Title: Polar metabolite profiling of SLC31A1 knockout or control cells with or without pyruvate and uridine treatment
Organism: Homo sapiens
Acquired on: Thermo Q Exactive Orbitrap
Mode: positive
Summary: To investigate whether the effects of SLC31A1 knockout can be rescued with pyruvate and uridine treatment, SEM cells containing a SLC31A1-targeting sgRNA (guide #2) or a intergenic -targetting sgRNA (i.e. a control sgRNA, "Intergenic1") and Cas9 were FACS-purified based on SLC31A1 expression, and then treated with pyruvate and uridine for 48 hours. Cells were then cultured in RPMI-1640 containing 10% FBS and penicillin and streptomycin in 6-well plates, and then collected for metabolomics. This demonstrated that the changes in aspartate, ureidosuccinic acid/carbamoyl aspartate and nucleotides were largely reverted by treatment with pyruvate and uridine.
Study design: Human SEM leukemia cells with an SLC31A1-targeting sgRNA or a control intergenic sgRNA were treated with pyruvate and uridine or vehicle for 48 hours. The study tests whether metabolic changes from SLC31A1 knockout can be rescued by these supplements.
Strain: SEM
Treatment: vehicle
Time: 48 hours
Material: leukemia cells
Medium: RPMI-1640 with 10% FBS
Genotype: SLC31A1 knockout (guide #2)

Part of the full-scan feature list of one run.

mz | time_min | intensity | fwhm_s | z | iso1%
127.050 | 18.60 | 3.0e4 | 86 | - | -
144.937 | 18.62 | 5.4e4 | 33 | - | -
175.090 | 18.62 | 4.3e4 | 101 | - | -
828.084 | 18.62 | 3.0e4 | 12 | - | -
716.657 | 18.62 | 2.9e4 | 12 | - | -
144.934 | 18.65 | 1.2e5 | 18 | - | -
836.697 | 18.65 | 3.0e4 | 34 | - | -
148.060 | 18.67 | 4.7e4 | 71 | - | -
852.670 | 18.67 | 3.9e4 | 12 | - | -
452.321 | 18.67 | 3.9e4 | 33 | - | -
398.844 | 18.67 | 3.5e4 | 34 | - | -
159.186 | 18.67 | 3.4e4 | 90 | - | -
155.107 | 18.67 | 2.9e4 | 84 | - | -
157.134 | 18.70 | 1.2e5 | 116 | - | -
146.980 | 18.70 | 3.1e4 | 87 | - | -
141.066 | 18.72 | 4.6e4 | 102 | - | -
808.709 | 18.72 | 3.3e4 | 19 | - | -
399.249 | 18.75 | 5.0e4 | 107 | - | -
294.227 | 18.75 | 3.2e4 | 81 | - | -
168.085 | 18.75 | 2.9e4 | 45 | - | -
195.123 | 18.77 | 9.1e4 | 110 | - | -
128.993 | 18.77 | 4.4e4 | 22 | - | -
156.138 | 18.77 | 3.0e4 | 78 | - | -
96.044 | 18.80 | 3.7e4 | 83 | - | -
690.716 | 18.83 | 4.6e4 | 45 | - | -
709.785 | 18.83 | 4.0e4 | 23 | - | -
792.734 | 18.83 | 3.5e4 | 36 | - | -
568.782 | 18.85 | 1.3e5 | 37 | - | -
814.719 | 18.85 | 3.4e4 | 39 | - | -
88.076 | 18.90 | 3.1e5 | 113 | - | -
732.799 | 18.90 | 5.2e4 | 39 | - | -
652.765 | 18.90 | 4.9e4 | 39 | - | -
854.733 | 18.90 | 4.2e4 | 34 | - | -
436.840 | 18.90 | 4.1e4 | 40 | - | -
87.092 | 18.90 | 2.9e4 | 64 | - | -
486.838 | 18.93 | 1.2e5 | 28 | - | -
486.864 | 18.93 | 8.4e4 | 26 | - | -
464.881 | 18.93 | 7.9e4 | 30 | - | -
714.762 | 18.93 | 5.0e4 | 39 | - | -
754.777 | 18.93 | 4.1e4 | 28 | - | -
938.721 | 18.93 | 4.0e4 | 31 | - | -
816.781 | 18.93 | 3.7e4 | 33 | - | -
446.845 | 18.95 | 2.6e5 | 31 | - | -
570.845 | 18.95 | 6.5e4 | 30 | - | -
546.804 | 18.95 | 6.3e4 | 39 | - | -
508.846 | 18.95 | 5.8e4 | 30 | - | -
674.741 | 18.95 | 5.6e4 | 30 | - | -
314.902 | 18.95 | 5.1e4 | 37 | - | -
654.826 | 18.95 | 4.9e4 | 30 | - | -
592.827 | 18.95 | 4.7e4 | 25 | - | -
632.843 | 18.95 | 4.6e4 | 30 | - | -
716.824 | 18.95 | 4.2e4 | 23 | - | -
736.747 | 18.95 | 3.8e4 | 45 | - | -
720.773 | 18.95 | 3.2e4 | 25 | - | -
798.744 | 18.95 | 3.2e4 | 25 | - | -
343.143 | 18.95 | 3.0e4 | 20 | - | -
380.873 | 18.98 | 3.9e5 | 33 | - | -
402.881 | 18.98 | 1.4e5 | 34 | - | -
424.863 | 18.98 | 1.3e5 | 33 | - | -
552.811 | 18.98 | 1.0e5 | 25 | - | -
608.776 | 18.98 | 5.7e4 | 33 | - | -
548.866 | 18.98 | 4.5e4 | 34 | - | -
838.758 | 18.98 | 4.4e4 | 23 | - | -
530.830 | 18.98 | 4.2e4 | 26 | - | -
658.772 | 18.98 | 4.0e4 | 25 | - | -
698.788 | 18.98 | 3.9e4 | 26 | - | -
820.730 | 18.98 | 3.5e4 | 28 | - | -
676.805 | 18.98 | 3.4e4 | 28 | - | -
172.133 | 19.01 | 8.8e4 | 98 | - | -
630.781 | 19.01 | 6.2e4 | 34 | - | -
286.928 | 19.01 | 4.2e4 | 34 | - | -
484.895 | 19.01 | 4.1e4 | 54 | - | -
160.061 | 19.01 | 3.1e4 | 89 | - | -
592.801 | 19.01 | 3.1e4 | 23 | - | -
228.196 | 19.03 | 1.2e5 | 116 | - | -
160.016 | 19.03 | 2.9e4 | 50 | - | -
154.044 | 19.06 | 5.1e4 | 107 | - | -
614.806 | 19.06 | 3.7e4 | 30 | - | -
636.791 | 19.06 | 3.7e4 | 28 | - | -
922.747 | 19.06 | 3.4e4 | 26 | - | -
292.908 | 19.08 | 4.3e4 | 75 | - | -
182.165 | 19.14 | 8.1e4 | 116 | - | -
185.165 | 19.14 | 3.9e4 | 96 | - | -
161.165 | 19.14 | 2.9e4 | 90 | - | -
132.102 | 19.14 | 2.9e4 | 92 | - | -
114.055 | 19.16 | 3.4e4 | 66 | - | -
358.879 | 19.16 | 3.0e4 | 41 | - | -
137.071 | 19.27 | 4.1e4 | 98 | - | -
155.082 | 19.35 | 5.3e4 | 104 | - | -
153.066 | 19.45 | 3.7e4 | 102 | - | -
390.828 | 19.50 | 2.9e4 | 39 | - | -
308.881 | 19.55 | 4.7e4 | 53 | - | -
374.853 | 19.58 | 3.0e4 | 69 | - | -
104.071 | 19.61 | 7.3e4 | 110 | - | -
242.910 | 19.63 | 5.2e4 | 50 | - | -
382.843 | 19.63 | 2.9e4 | 38 | - | -
244.191 | 19.66 | 8.8e4 | 108 | - | -
184.074 | 19.66 | 3.7e4 | 83 | - | -
164.930 | 19.66 | 3.1e4 | 45 | - | -
141.051 | 19.74 | 3.8e4 | 66 | - | -
394.846 | 19.74 | 3.5e4 | 27 | - | -
202.918 | 19.76 | 7.1e4 | 44 | - | -
300.896 | 19.76 | 3.5e4 | 38 | - | -
239.139 | 19.79 | 1.8e5 | 108 | 1 | 14
226.937 | 19.79 | 6.2e4 | 55 | - | -
234.923 | 19.79 | 3.0e4 | 34 | - | -
123.040 | 19.82 | 1.8e5 | 83 | - | -
194.085 | 19.82 | 4.2e4 | 80 | - | -
218.949 | 19.84 | 8.5e4 | 53 | - | -
120.024 | 19.84 | 3.1e4 | 53 | - | -
137.050 | 19.87 | 7.6e4 | 56 | - | -
257.038 | 19.87 | 3.4e4 | 25 | - | -
219.983 | 19.89 | 4.5e4 | 41 | - | -
215.028 | 19.89 | 3.3e4 | 36 | - | -
197.017 | 19.92 | 1.4e5 | 34 | - | -
119.040 | 19.92 | 8.2e4 | 53 | - | -
297.959 | 19.92 | 8.0e4 | 19 | - | -
390.876 | 19.92 | 7.6e4 | 20 | - | -
312.900 | 19.92 | 6.6e4 | 28 | - | -
460.821 | 19.92 | 3.4e4 | 27 | - | -
125.038 | 19.92 | 3.3e4 | 92 | - | -
179.061 | 19.95 | 1.3e5 | 59 | - | -
239.027 | 19.95 | 6.6e4 | 34 | - | -
139.018 | 19.95 | 5.7e4 | 72 | - | -
393.946 | 19.95 | 5.7e4 | 11 | - | -
362.897 | 19.95 | 5.5e4 | 36 | - | -
375.936 | 19.95 | 4.2e4 | 17 | - | -
188.176 | 19.95 | 3.4e4 | 20 | - | -
293.989 | 19.95 | 3.1e4 | 13 | - | -
102.013 | 19.95 | 3.0e4 | 59 | - | -
280.983 | 19.95 | 3.0e4 | 19 | - | -
202.922 | 19.95 | 2.9e4 | 30 | - | -
164.067 | 19.97 | 3.5e5 | 81 | 1 | 10
221.017 | 19.97 | 9.0e4 | 28 | - | -
315.970 | 19.97 | 8.8e4 | 20 | - | -
180.045 | 19.97 | 7.9e4 | 64 | - | -
198.001 | 19.97 | 6.8e4 | 30 | - | -
274.994 | 19.97 | 6.7e4 | 20 | - | -
241.155 | 19.97 | 5.1e4 | 96 | - | -
422.864 | 19.97 | 4.5e4 | 19 | - | -
418.892 | 19.97 | 4.4e4 | 13 | - | -
452.880 | 19.97 | 3.1e4 | 13 | - | -
